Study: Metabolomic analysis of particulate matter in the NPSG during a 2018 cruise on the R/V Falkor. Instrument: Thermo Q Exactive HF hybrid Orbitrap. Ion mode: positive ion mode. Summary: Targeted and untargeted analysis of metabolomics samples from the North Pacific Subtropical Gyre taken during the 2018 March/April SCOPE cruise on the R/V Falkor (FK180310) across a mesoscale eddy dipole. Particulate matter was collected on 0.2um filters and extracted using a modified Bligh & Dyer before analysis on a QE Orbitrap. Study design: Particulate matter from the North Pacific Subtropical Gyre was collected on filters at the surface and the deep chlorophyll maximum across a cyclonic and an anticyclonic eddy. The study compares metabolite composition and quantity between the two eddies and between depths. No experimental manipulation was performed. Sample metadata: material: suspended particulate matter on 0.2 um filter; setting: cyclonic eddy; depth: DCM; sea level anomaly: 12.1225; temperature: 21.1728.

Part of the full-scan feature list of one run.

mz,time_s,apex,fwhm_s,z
314.185,148,6.6e4,15,-
339.180,148,5.7e4,18,-
363.222,148,5.1e4,10,-
309.131,148,5.1e4,16,-
119.069,148,4.9e4,14,-
345.191,149,4.9e4,8,-
73.077,150,5.6e4,14,-
288.217,151,5.6e4,5,-
165.062,152,5.1e4,5,-
182.077,152,4.9e4,8,-
357.152,152,4.7e4,5,-
168.096,153,9.3e4,19,-
167.093,153,6.7e4,18,-
82.066,153,4.4e4,11,-
97.040,154,1.2e5,28,-
96.089,155,5.2e4,6,-
83.086,155,4.6e4,12,-
161.133,156,4.8e4,14,-
107.050,157,5.2e4,8,-
143.107,158,5.4e4,22,-
323.147,158,5.3e4,10,-
205.122,158,5.3e4,8,-
212.136,158,5.2e4,12,-
244.118,159,5.2e4,7,-
72.081,159,3.4e5,20,-
95.061,159,1.7e5,475,-
173.117,159,6.2e4,15,-
75.100,159,6.2e4,18,-
362.181,159,4.7e4,8,-
339.142,160,7.3e4,60,-
240.123,160,6.8e4,13,-
397.184,160,6.5e4,31,-
227.091,160,5.7e4,7,-
335.979,160,5.0e4,9,-
149.082,160,4.5e4,7,-
96.089,161,5.1e4,18,-
175.039,162,1.1e5,17,-
131.075,162,1.1e5,18,-
102.128,162,7.3e4,201,-
96.045,162,7.0e4,52,-
127.112,162,5.2e4,12,-
84.081,163,7.0e4,76,-
278.212,163,5.5e4,31,-
71.050,163,5.5e4,33,-
112.087,163,5.0e4,5,-
135.117,164,1.4e5,322,-
111.067,164,5.8e4,28,-
427.231,165,5.1e4,12,-
341.104,166,6.5e4,35,-
184.097,166,6.3e4,27,-
345.190,166,5.7e4,19,-
362.253,166,5.4e4,13,-
443.225,166,5.1e4,15,-
390.249,167,1.3e5,226,-
308.207,167,1.1e5,386,-
383.205,167,7.7e4,226,-
265.143,167,6.8e4,42,-
358.222,167,6.6e4,77,-
322.222,167,5.6e4,24,-
309.168,167,5.6e4,20,-
221.154,167,5.0e4,5,-
232.118,167,4.8e4,4,-
381.231,168,7.5e4,204,-
139.086,168,6.9e4,157,-
103.087,168,5.8e4,31,-
343.212,168,5.7e4,14,-
128.107,168,5.4e4,5,-
148.097,169,5.7e4,14,-
278.196,169,5.7e4,16,-
362.181,169,5.6e4,7,-
161.133,170,5.4e4,9,-
359.169,170,5.2e4,16,-
107.050,170,5.1e4,7,-
309.131,170,4.9e4,12,-
313.126,171,7.3e4,157,-
381.189,171,6.1e4,17,-
188.128,172,2.5e5,312,-
227.212,172,1.2e5,429,-
142.123,172,8.7e4,99,-
278.211,172,7.2e4,20,-
335.979,172,5.3e4,11,-
125.082,172,2.3e5,49,-
128.071,172,9.8e4,168,-
366.249,172,7.4e4,112,-
392.265,172,7.0e4,73,-
292.212,172,7.0e4,41,-
494.297,172,5.8e4,7,-
244.118,172,5.5e4,6,-
385.221,173,6.8e4,38,-
214.108,173,6.7e4,20,-
321.211,173,6.5e4,15,-
152.107,174,1.5e5,442,-
124.112,174,6.0e4,47,-
462.270,176,5.1e4,8,-
243.159,178,6.9e4,41,-
283.283,178,6.5e4,6,-
466.265,178,5.8e4,10,-
252.109,179,2.2e5,19,-
136.062,179,9.8e4,22,-
319.195,179,7.2e4,61,-
367.173,179,6.3e4,47,-
274.910,179,5.9e4,46,-
278.196,179,5.1e4,10,-
442.869,179,4.8e4,6,-
103.956,180,1.0e5,31,-
119.069,180,6.1e4,47,-
339.180,180,6.0e4,26,-
73.532,180,5.4e4,7,-
197.009,180,5.3e4,9,-
237.911,181,1.6e5,13,-
297.050,181,8.0e4,66,-
143.107,181,5.5e4,8,-
137.107,181,5.5e4,12,-
212.136,181,5.4e4,12,-
173.117,182,5.4e4,8,-
354.941,183,6.5e4,14,-
71.050,183,5.4e4,10,-
411.989,183,9.5e4,36,-
235.132,185,5.9e4,17,-
225.149,186,9.1e4,396,-
249.154,186,8.6e4,21,-
317.160,186,6.9e4,16,-
385.221,186,5.9e4,15,-
228.131,186,5.6e4,44,-
127.112,186,5.1e4,8,-
281.175,187,7.1e4,27,-
173.100,187,6.7e4,9,-
256.155,187,5.7e4,20,-
122.043,187,5.4e4,6,-
128.107,187,4.9e4,8,-
116.071,189,1.7e5,32,-
93.045,189,1.1e5,26,-
167.118,189,6.6e4,86,-
113.071,189,6.1e4,16,-
288.217,189,5.6e4,12,-
270.134,190,7.3e4,33,-
147.081,190,5.8e4,33,-
331.175,191,7.1e4,35,-
323.147,191,4.6e4,8,-
243.207,192,5.8e4,32,-
258.170,193,7.5e4,38,-
172.091,193,1.6e5,13,-
315.301,193,6.7e4,8,-
205.122,193,5.4e4,13,-
343.212,193,5.2e4,7,-
154.080,194,1.3e5,16,-
197.009,194,6.4e4,15,-
105.045,194,5.2e4,9,-
107.050,194,4.8e4,4,-
392.265,195,7.3e4,17,-
273.095,195,6.3e4,16,-
96.089,195,5.6e4,24,-
427.231,195,5.4e4,8,-
218.103,195,4.8e4,7,-
383.153,196,1.3e5,21,-
157.170,196,6.8e4,54,-
454.265,196,6.0e4,11,-
357.152,196,5.7e4,19,-
251.985,196,5.2e4,7,-
165.063,196,4.8e4,7,-
397.184,197,5.8e4,18,-
232.118,198,5.6e4,14,-
214.065,200,1.5e5,23,-
336.326,200,6.0e4,18,-
339.180,200,6.0e4,22,-
214.108,200,5.8e4,12,-
259.154,200,5.7e4,7,-
143.107,200,5.2e4,11,-
309.131,201,6.0e4,22,-
137.133,201,5.6e4,15,-
367.094,202,2.9e5,19,-
309.041,202,2.6e5,139,-
116.119,202,2.3e5,4,-
127.087,202,2.1e5,38,-
89.072,202,1.8e5,8,-
101.108,202,1.8e5,5,-
140.082,202,1.7e5,10,-
105.043,202,1.5e5,18,-
113.071,202,1.4e5,12,-
117.103,202,1.2e5,21,-
173.117,202,5.7e4,36,-
301.126,203,8.2e4,194,-
313.144,203,6.1e4,16,-
466.265,203,5.7e4,8,-
427.231,204,6.1e4,13,-
336.238,204,4.9e4,16,-
278.212,205,6.2e4,8,-
251.985,205,5.9e4,16,-
369.227,205,5.0e4,6,-
197.154,206,1.1e5,470,-
315.143,206,6.2e4,94,-
119.090,206,5.9e4,19,-
362.181,206,5.8e4,30,-
391.285,206,4.8e4,5,-
283.283,207,6.1e4,21,-
119.069,207,5.7e4,7,-
278.196,207,5.7e4,5,-
227.091,207,5.2e4,5,-
147.092,207,5.1e4,8,-
321.211,207,5.0e4,5,-
